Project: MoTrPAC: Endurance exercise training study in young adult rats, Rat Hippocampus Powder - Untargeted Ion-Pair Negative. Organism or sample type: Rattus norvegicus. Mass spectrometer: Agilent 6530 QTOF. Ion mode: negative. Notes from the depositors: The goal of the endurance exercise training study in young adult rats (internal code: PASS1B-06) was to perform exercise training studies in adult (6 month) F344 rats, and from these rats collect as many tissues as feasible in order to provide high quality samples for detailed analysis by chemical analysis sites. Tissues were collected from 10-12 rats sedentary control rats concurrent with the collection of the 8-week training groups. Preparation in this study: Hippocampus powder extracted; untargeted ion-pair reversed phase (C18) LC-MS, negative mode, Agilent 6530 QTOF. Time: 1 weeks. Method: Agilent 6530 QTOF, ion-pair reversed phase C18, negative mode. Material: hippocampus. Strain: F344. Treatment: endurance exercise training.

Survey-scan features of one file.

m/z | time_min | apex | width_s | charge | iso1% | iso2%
755.153 | 14.97 | 3.5e3 | 4 | - | - | -
691.248 | 14.97 | 2.8e3 | 7 | - | - | -
1043.532 | 14.97 | 2.8e3 | 5 | - | - | -
884.189 | 14.97 | 2.5e3 | 7 | 1 | 38 | -
1152.502 | 14.97 | 2.4e3 | 4 | 1 | 67 | -
583.243 | 14.97 | 1.6e3 | 10 | - | - | -
1010.067 | 14.97 | 1.6e3 | 7 | - | - | -
475.293 | 14.97 | 1.5e3 | 6 | - | - | -
1047.466 | 14.97 | 1.4e3 | 7 | 1 | 84 | -
667.210 | 14.97 | 1.3e3 | 10 | 1 | 45 | -
727.536 | 14.97 | 1.2e3 | 10 | - | - | -
1037.944 | 14.97 | 1.1e3 | 10 | - | - | -
1031.130 | 14.97 | 1.0e3 | 7 | - | - | -
972.370 | 15.00 | 1.1e3 | 8 | - | - | -
687.325 | 15.02 | 3.5e3 | 5 | - | - | -
578.346 | 15.02 | 3.2e3 | 6 | 1 | 45 | -
822.612 | 15.02 | 1.4e3 | 6 | 1 | 74 | 44
401.899 | 15.02 | 1.4e3 | 6 | - | - | -
727.644 | 15.02 | 1.3e3 | 6 | - | - | -
647.320 | 15.02 | 1.2e3 | 12 | - | - | -
679.245 | 15.03 | 4.0e3 | 6 | 1 | 31 | -
362.236 | 15.03 | 3.0e3 | 6 | - | - | -
764.223 | 15.03 | 2.9e3 | 5 | 1 | 40 | -
882.535 | 15.03 | 1.9e3 | 5 | 1 | 48 | -
667.625 | 15.03 | 1.6e3 | 6 | - | - | -
231.943 | 15.03 | 1.4e3 | 6 | - | - | -
568.310 | 15.03 | 1.4e3 | 8 | - | - | -
1019.156 | 15.03 | 1.4e3 | 5 | - | - | -
967.508 | 15.03 | 1.2e3 | 5 | - | - | -
982.019 | 15.03 | 1.1e3 | 6 | - | - | -
787.612 | 15.03 | 1.1e3 | 6 | 1 | 52 | -
660.348 | 15.03 | 1.1e3 | 5 | - | - | -
1052.619 | 15.03 | 1.0e3 | 4 | - | - | -
581.321 | 15.05 | 4.3e3 | 6 | - | - | -
496.314 | 15.05 | 4.2e3 | 6 | - | - | -
337.205 | 15.05 | 3.8e3 | 4 | - | - | -
591.291 | 15.05 | 2.7e3 | 6 | 1 | 58 | -
341.200 | 15.05 | 2.3e3 | 6 | - | - | -
656.832 | 15.05 | 2.3e3 | 6 | - | - | -
849.200 | 15.05 | 2.2e3 | 5 | - | - | -
934.178 | 15.05 | 2.0e3 | 6 | - | - | -
573.304 | 15.05 | 1.9e3 | 5 | 1 | 41 | -
1019.020 | 15.05 | 1.6e3 | 6 | - | - | -
679.302 | 15.05 | 1.5e3 | 5 | - | - | -
934.041 | 15.05 | 1.5e3 | 6 | - | - | -
475.331 | 15.05 | 1.3e3 | 9 | - | - | -
396.146 | 15.05 | 1.3e3 | 6 | - | - | -
868.563 | 15.05 | 1.2e3 | 5 | - | - | -
629.245 | 15.05 | 1.0e3 | 5 | - | - | -
732.621 | 15.05 | 9.8e2 | 6 | - | - | -
682.283 | 15.07 | 3.6e3 | 5 | 1 | 28 | -
594.133 | 15.07 | 2.3e3 | 6 | - | - | -
767.260 | 15.07 | 2.2e3 | 4 | - | - | -
495.300 | 15.07 | 1.6e3 | 24 | - | - | -
810.599 | 15.07 | 1.6e3 | 6 | - | - | -
738.207 | 15.07 | 1.3e3 | 4 | - | - | -
112.986 | 15.07 | 1.2e3 | 6 | - | - | -
565.276 | 15.07 | 1.1e3 | 4 | - | - | -
666.299 | 15.07 | 1.1e3 | 6 | - | - | -
59.015 | 15.08 | 3.7e3 | 6 | - | - | -
996.742 | 15.08 | 3.2e3 | 6 | - | - | -
764.086 | 15.08 | 2.8e3 | 5 | - | - | -
130.945 | 15.08 | 1.7e3 | 6 | - | - | -
849.065 | 15.08 | 1.6e3 | 6 | - | - | -
493.339 | 15.08 | 1.5e3 | 6 | - | - | -
421.204 | 15.08 | 1.5e3 | 5 | - | - | -
486.877 | 15.08 | 1.3e3 | 6 | - | - | -
316.920 | 15.08 | 1.3e3 | 6 | - | - | -
727.375 | 15.08 | 1.2e3 | 6 | - | - | -
312.172 | 15.08 | 1.1e3 | 6 | - | - | -
668.628 | 15.08 | 1.1e3 | 5 | - | - | -
671.354 | 15.10 | 1.0e3 | 9 | - | - | -
718.357 | 15.12 | 2.8e3 | 4 | - | - | -
606.278 | 15.12 | 2.2e3 | 5 | - | - | -
711.326 | 15.13 | 1.0e3 | 8 | - | - | -
676.272 | 15.17 | 1.3e3 | 11 | - | - | -
826.787 | 15.18 | 3.6e3 | 6 | - | - | -
849.198 | 15.18 | 2.3e3 | 3 | - | - | -
573.422 | 15.18 | 2.2e3 | 5 | - | - | -
764.087 | 15.18 | 1.9e3 | 3 | - | - | -
112.986 | 15.18 | 1.3e3 | 22 | - | - | -
604.410 | 15.18 | 1.3e3 | 5 | - | - | -
741.397 | 15.18 | 1.2e3 | 6 | - | - | -
431.278 | 15.18 | 1.1e3 | 5 | - | - | -
630.313 | 15.18 | 1.1e3 | 9 | - | - | -
823.617 | 15.18 | 1.1e3 | 4 | - | - | -
657.275 | 15.18 | 1.1e3 | 13 | - | - | -
484.278 | 15.18 | 1.0e3 | 8 | - | - | -
500.280 | 15.18 | 1.0e3 | 5 | - | - | -
628.364 | 15.18 | 1.0e3 | 9 | - | - | -
983.994 | 15.20 | 4.5e3 | 141 | - | - | -
496.314 | 15.20 | 2.9e3 | 10 | - | - | -
425.260 | 15.20 | 2.2e3 | 7 | - | - | -
571.856 | 15.20 | 2.2e3 | 7 | - | - | -
432.216 | 15.20 | 1.3e3 | 9 | - | - | -
708.410 | 15.20 | 1.1e3 | 5 | - | - | -
729.393 | 15.20 | 1.1e3 | 6 | - | - | -
924.372 | 15.22 | 3.6e3 | 5 | 1 | 50 | -
526.297 | 15.22 | 3.6e3 | 6 | 1 | 28 | -
911.764 | 15.22 | 3.1e3 | 6 | - | - | -
